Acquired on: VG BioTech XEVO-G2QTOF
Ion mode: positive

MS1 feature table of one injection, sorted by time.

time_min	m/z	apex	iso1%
10.76	102.130	1.3e2	-
10.77	147.929	1.8e2	-
10.77	171.150	1.8e2	-
10.77	224.164	2.0e2	-
10.78	90.507	4.3e2	-
10.78	284.915	3.2e2	-
10.78	156.990	1.7e2	-
10.79	91.500	1.8e2	-
10.79	163.035	1.3e2	-
10.79	279.237	1.2e2	-
10.80	188.955	2.4e2	-
10.80	255.227	2.1e2	-
10.80	85.078	1.7e2	-
10.81	608.255	2.1e2	38
10.81	381.088	1.5e2	-
10.81	101.069	2.9e2	-
10.82	279.229	2.0e2	-
10.82	336.327	1.5e2	-
10.82	186.979	1.4e2	-
10.83	268.271	2.7e2	-
10.83	452.395	1.4e2	-
10.84	381.081	2.3e2	-
10.84	363.304	1.4e2	-
10.85	227.201	3.4e2	-
10.85	408.372	2.2e2	-
10.85	357.229	1.6e2	-
10.85	364.342	1.4e2	-
10.86	553.439	1.8e2	-
10.86	639.165	1.3e2	-
10.86	139.988	2.9e2	-
10.86	245.224	2.3e2	-
10.86	363.318	2.1e2	-
10.86	182.962	1.4e2	-
10.87	153.127	3.9e2	-
10.87	319.286	1.9e2	-
10.87	265.258	1.6e2	-
10.87	284.909	1.3e2	-
10.87	511.265	1.3e2	-
10.88	465.384	3.6e2	-
10.88	223.062	1.9e2	-
10.88	399.256	1.9e2	-
10.88	283.176	1.6e2	-
10.88	269.283	1.3e2	-
10.90	265.252	3.6e2	-
10.90	466.401	2.7e2	-
10.90	570.443	2.5e2	-
10.90	109.102	2.1e2	-
10.90	253.216	2.0e2	-
10.90	237.218	1.9e2	-
10.90	195.135	1.9e2	-
10.90	607.247	1.8e2	-
10.90	163.039	1.7e2	-
10.90	113.017	1.7e2	-
10.91	526.428	4.6e2	-
10.91	249.259	4.4e2	-
10.91	415.274	3.4e2	-
10.91	422.390	2.9e2	-
10.91	635.399	2.4e2	-
10.91	240.161	1.8e2	-
10.91	213.216	1.8e2	-
10.91	510.436	1.7e2	-
10.91	363.310	1.6e2	-
10.91	237.221	1.6e2	-
10.91	443.331	1.5e2	-
10.91	129.052	1.4e2	-
10.92	466.414	4.1e2	-
10.92	282.277	2.4e2	-
10.92	241.215	2.2e2	-
10.92	465.367	2.2e2	-
10.92	137.130	2.1e2	-
10.92	299.260	2.1e2	-
10.92	723.473	1.8e2	-
10.92	151.097	1.7e2	-
10.92	97.101	1.5e2	-
10.92	223.981	1.3e2	-
10.92	83.085	1.3e2	-
10.93	547.362	4.7e2	-
10.93	591.377	3.0e2	-
10.93	411.219	3.0e2	-
10.93	614.485	2.8e2	-
10.93	469.259	2.3e2	-
10.93	592.389	2.0e2	-
10.93	460.324	1.9e2	-
10.93	167.109	1.6e2	-
10.93	136.063	1.6e2	-
10.93	111.116	1.5e2	-
10.93	341.206	1.3e2	-
10.94	570.458	4.3e2	-
10.94	233.153	3.5e2	-
10.94	352.316	3.2e2	-
10.94	679.424	2.9e2	-
10.94	187.124	2.3e2	-
10.94	532.338	2.2e2	-
10.94	443.224	2.2e2	-
10.94	662.413	2.1e2	-
10.94	169.084	2.0e2	-
10.94	321.220	1.9e2	-
10.94	235.209	1.9e2	-
10.94	655.374	1.6e2	-
10.94	323.183	1.6e2	-
10.94	135.078	1.5e2	-
10.94	255.213	1.5e2	-
10.94	554.440	1.5e2	-
10.94	554.466	1.4e2	-
10.94	341.218	1.3e2	-
10.96	600.403	4.2e2	-
10.96	291.200	3.5e2	-
10.96	163.112	2.6e2	-
10.96	615.387	2.4e2	-
10.96	289.180	2.1e2	-
10.96	413.297	1.8e2	-
10.96	533.344	1.5e2	-
10.96	469.269	1.4e2	-
10.97	333.301	4.1e2	-
10.97	316.203	3.3e2	-
10.97	251.189	2.1e2	-
10.97	527.427	2.0e2	-
10.97	223.989	1.9e2	-
10.97	155.108	1.4e2	-
10.97	289.192	1.3e2	-
10.99	355.415	2.1e2	-
10.99	565.141	1.5e2	-
10.99	391.299	1.3e2	-
10.99	112.087	1.3e2	-
10.99	158.153	1.3e2	-
11.00	315.197	4.3e2	-
11.00	297.248	3.4e2	-
11.00	268.265	3.1e2	-
11.00	570.443	2.0e2	-
11.00	345.235	1.5e2	-
11.00	349.200	1.3e2	-
11.01	110.020	4.1e2	-
11.01	315.193	3.7e2	-
11.01	795.242	3.0e2	-
11.01	616.401	2.4e2	-
11.01	549.166	1.9e2	-
11.01	182.985	1.6e2	-
11.01	114.090	1.4e2	-
11.04	255.228	4.8e2	-
11.04	333.295	2.7e2	-
11.04	279.093	2.7e2	-
11.04	235.137	2.3e2	-
11.04	187.126	2.3e2	-
11.04	242.288	2.2e2	-
11.04	335.200	2.0e2	-
11.04	189.958	1.9e2	-
11.04	191.958	1.9e2	-
11.04	269.247	1.8e2	-
11.04	526.232	1.6e2	-
11.06	235.176	2.6e2	-
11.06	100.075	2.0e2	-
11.06	335.187	1.5e2	-
11.06	185.114	1.3e2	-
11.07	611.319	4.1e2	-
11.07	293.212	2.8e2	-
11.07	124.088	2.5e2	-
11.07	136.020	2.5e2	-
11.07	268.079	1.6e2	-
11.07	507.209	1.4e2	-
11.08	207.157	4.2e2	-
11.08	240.157	3.5e2	-
11.08	315.251	3.4e2	-
11.08	591.393	2.3e2	-
11.08	359.224	2.1e2	-
11.08	504.286	1.7e2	-
11.08	394.363	1.4e2	-
11.10	254.152	2.9e2	-
11.10	169.086	2.6e2	-
11.10	590.387	2.3e2	-
11.10	611.351	2.0e2	-
11.11	793.259	3.4e2	-
11.11	611.307	2.3e2	-
11.11	283.172	1.4e2	-
11.12	793.223	2.0e2	-
11.17	251.192	1.9e2	-
11.17	184.134	1.6e2	-
11.18	130.156	4.5e2	-
11.18	672.529	2.3e2	-
11.18	391.274	1.8e2	-
11.18	233.078	1.7e2	-
11.19	590.241	4.1e2	-
11.19	151.101	2.2e2	-
11.19	469.260	2.2e2	-
11.19	587.338	2.1e2	-
11.19	737.478	2.0e2	-
11.19	145.986	1.4e2	-
11.19	793.237	1.4e2	-
11.21	590.258	4.2e2	-
11.22	309.213	1.9e2	-
11.22	649.443	1.6e2	-
11.22	628.488	1.4e2	-
11.22	625.333	1.4e2	-
11.22	103.955	1.4e2	-
11.23	605.415	2.7e2	-
11.23	354.421	2.1e2	-
11.23	184.988	1.9e2	-
11.23	289.151	1.9e2	-
11.24	240.163	3.5e2	28
11.24	235.182	3.3e2	-
11.24	429.298	2.5e2	-
11.24	267.270	1.3e2	-
11.25	496.425	2.7e2	-
11.25	299.203	2.6e2	-
11.25	385.271	2.6e2	-
11.25	473.326	2.6e2	-
11.25	600.404	2.3e2	-
11.25	149.020	2.3e2	-
11.25	693.454	2.1e2	-
11.25	277.099	1.9e2	-
11.25	504.303	1.6e2	-
11.25	561.364	1.5e2	-
11.26	142.097	3.1e2	-
11.26	170.096	2.6e2	-
11.26	283.264	2.3e2	-
11.26	100.073	1.7e2	-
11.26	112.082	1.7e2	-
11.26	347.187	1.6e2	-
11.26	363.165	1.3e2	-
11.27	207.160	4.0e2	-
11.27	637.255	1.7e2	-
11.27	532.316	1.7e2	-
11.27	507.209	1.3e2	-
11.28	153.138	4.2e2	-
11.28	254.154	3.6e2	-
11.28	202.180	3.0e2	-
11.28	293.214	1.9e2	-
11.28	149.026	1.8e2	-
11.28	399.198	1.7e2	-
11.28	561.382	1.6e2	-
11.28	365.153	1.3e2	-
11.31	235.135	2.1e2	-
11.31	143.127	1.9e2	-
11.31	187.122	1.8e2	-
11.31	517.350	1.3e2	-
11.32	112.087	3.4e2	-
11.32	136.020	2.4e2	-
11.33	130.159	4.2e2	-
11.33	236.962	2.4e2	-
11.33	102.072	2.3e2	-
11.33	532.328	2.2e2	-
11.33	284.333	2.0e2	-
11.33	469.248	1.5e2	-
11.33	397.160	1.4e2	-
11.33	591.390	1.4e2	-
11.33	503.342	1.3e2	-
11.34	526.219	4.1e2	-
11.34	182.186	2.7e2	-
11.34	363.151	1.9e2	-
11.34	600.420	1.3e2	-
11.35	423.309	4.1e2	-
11.35	142.099	2.9e2	-
11.35	353.211	2.8e2	-
11.35	233.073	2.6e2	-
11.35	279.234	1.8e2	-
11.35	399.169	1.5e2	-
11.35	279.103	1.3e2	-
11.35	202.175	1.3e2	-
11.36	335.197	4.7e2	-
11.36	289.142	4.0e2	-
11.36	202.184	2.1e2	-
11.36	381.158	2.0e2	-
11.36	397.178	1.7e2	-
11.36	667.386	1.5e2	-
11.36	530.306	1.4e2	-
11.36	427.158	1.3e2	-
11.37	367.192	3.9e2	-
11.37	365.166	2.4e2	-
11.37	347.184	1.8e2	-
11.37	290.144	1.4e2	-
11.38	565.149	4.8e2	-
11.38	349.178	4.6e2	-
11.38	351.186	2.8e2	-
11.38	479.312	2.4e2	-
11.38	507.216	2.4e2	-
11.38	187.127	2.0e2	-
11.38	509.239	2.0e2	-
11.38	381.170	1.8e2	-
11.38	103.957	1.7e2	-
11.38	511.269	1.6e2	-
11.39	351.197	4.1e2	-
11.39	124.087	3.1e2	-
11.39	236.958	2.6e2	-
11.39	354.416	2.4e2	-
11.39	384.344	2.3e2	-
11.39	284.327	2.1e2	-
11.39	182.194	1.8e2	-
11.39	129.066	1.6e2	-
11.40	171.145	3.0e2	-
11.40	234.965	2.3e2	-
11.41	128.106	3.8e2	-
11.41	647.226	2.2e2	-
11.41	383.186	1.4e2	-
11.41	621.274	1.4e2	-
11.41	395.146	1.3e2	-
11.44	381.178	1.9e2	-
11.44	169.088	1.2e2	-
11.46	202.179	2.1e2	-
11.46	191.962	1.5e2	-
11.46	508.210	1.4e2	-
11.47	631.117	2.6e2	-
11.47	279.094	2.1e2	-
11.47	569.357	1.5e2	-
11.47	231.094	1.3e2	-
11.48	354.402	3.2e2	-
11.48	632.120	1.7e2	-
11.48	275.128	1.6e2	-
11.49	102.090	2.4e2	-
11.49	246.118	2.1e2	-
11.49	338.350	1.7e2	-
11.49	409.159	1.3e2	-
11.50	436.341	3.9e2	-
11.50	233.078	2.2e2	-
11.50	71.085	1.8e2	-
11.52	335.202	4.1e2	-
11.52	136.024	2.2e2	-
11.52	513.293	1.3e2	-
11.52	986.663	1.3e2	-
11.53	501.842	2.6e2	-
11.53	480.324	2.2e2	-
11.53	469.282	1.7e2	-
11.53	231.108	1.5e2	-
11.54	130.158	4.6e2	-
11.54	832.634	3.4e2	-
11.54	242.283	2.3e2	-
11.54	367.188	2.3e2	-
11.58	985.645	4.8e2	-
11.58	855.577	3.5e2	-
11.58	236.145	2.1e2	-
11.58	534.820	2.0e2	-
11.58	170.094	1.9e2	-
11.58	507.212	1.9e2	-
11.58	943.643	1.6e2	-
11.58	103.130	1.3e2	-
11.59	468.278	4.4e2	-
11.59	744.588	3.7e2	-
11.59	788.597	3.3e2	-
11.59	613.509	2.3e2	-
11.59	457.812	1.8e2	-
11.59	610.173	1.3e2	-
11.59	275.119	1.3e2	-
11.61	354.410	4.5e2	-
11.61	759.406	4.2e2	-
11.61	568.482	4.2e2	40
11.61	512.311	4.0e2	-
11.61	365.171	3.6e2	-
11.61	764.532	3.1e2	-
11.61	788.620	2.6e2	-
11.61	508.452	2.2e2	-
11.61	591.391	1.9e2	-
11.61	191.957	1.8e2	-
11.61	86.079	1.7e2	-
11.63	786.447	4.1e2	-
11.63	678.445	3.3e2	-
11.63	789.609	1.5e2	-
11.64	787.470	3.1e2	-
11.64	631.123	2.9e2	-
11.64	700.552	2.8e2	-
11.64	719.372	2.7e2	-
11.64	479.820	2.6e2	-
11.64	367.195	2.3e2	-
11.64	855.552	2.2e2	-
11.64	565.147	2.0e2	-
11.64	684.569	1.3e2	-
11.65	568.490	2.8e2	-
11.65	479.830	2.5e2	-
11.65	102.074	1.9e2	-
11.65	503.358	1.4e2	-
11.67	191.961	1.9e2	-
11.67	381.166	1.5e2	-
11.67	149.027	1.4e2	-
11.70	363.144	2.5e2	-
11.70	513.311	2.2e2	-
11.70	458.270	2.2e2	-
11.70	247.115	2.0e2	-
11.70	399.183	1.4e2	-
11.70	100.074	1.3e2	-
11.71	153.140	4.2e2	-
11.71	347.180	2.1e2	-
11.71	731.135	1.4e2	-
11.72	457.281	4.4e2	-
11.72	353.210	3.1e2	-
11.72	363.156	2.6e2	-
11.72	420.320	1.9e2	-
11.72	217.088	1.5e2	-
11.72	832.626	1.5e2	-
11.73	677.452	4.4e2	-
11.73	337.210	2.8e2	-
11.73	501.371	2.2e2	-
11.73	369.201	2.1e2	-
11.73	507.212	1.8e2	-
11.74	721.492	4.4e2	-
11.74	854.557	3.2e2	-
11.74	207.161	2.8e2	-
11.74	677.467	2.5e2	-
11.74	545.370	1.8e2	-
11.74	246.118	1.7e2	-
11.74	420.330	1.6e2	-
11.74	397.160	1.6e2	-
11.74	701.417	2.6e2	-
11.74	458.280	2.0e2	-
